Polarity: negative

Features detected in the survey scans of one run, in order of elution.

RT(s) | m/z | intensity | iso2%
851 | 161.864 | 1.1e1 | -
852 | 709.497 | 1.0e1 | -
852 | 833.528 | 8.1e0 | -
852 | 707.459 | 2.6e1 | -
853 | 184.857 | 1.0e1 | -
853 | 176.853 | 8.1e0 | -
854 | 127.877 | 5.1e0 | -
854 | 129.928 | 5.1e0 | -
854 | 170.834 | 2.9e1 | -
855 | 125.928 | 2.2e1 | -
855 | 137.007 | 2.0e1 | -
855 | 216.858 | 1.4e1 | -
855 | 727.495 | 3.5e0 | -
856 | 496.742 | 4.1e0 | -
857 | 136.890 | 3.0e1 | -
857 | 102.931 | 1.3e1 | -
857 | 270.862 | 7.1e0 | -
857 | 199.851 | 3.4e1 | -
857 | 114.930 | 2.1e1 | -
857 | 101.932 | 1.3e1 | -
857 | 308.739 | 6.2e0 | -
858 | 182.854 | 8.0e0 | -
858 | 183.851 | 6.7e0 | -
858 | 216.850 | 1.9e1 | -
858 | 321.203 | 1.1e1 | -
858 | 741.480 | 8.1e0 | -
859 | 405.255 | 2.6e1 | -
859 | 197.806 | 9.4e0 | -
859 | 210.819 | 7.1e0 | -
859 | 128.925 | 6.1e0 | -
860 | 743.471 | 8.1e0 | -
861 | 406.274 | 9.1e0 | -
861 | 201.853 | 8.1e0 | -
862 | 353.206 | 2.0e1 | -
862 | 118.920 | 1.6e1 | -
862 | 112.986 | 1.4e1 | -
862 | 178.858 | 8.1e0 | -
864 | 197.802 | 1.1e1 | -
865 | 172.830 | 3.4e1 | -
865 | 113.925 | 1.4e1 | -
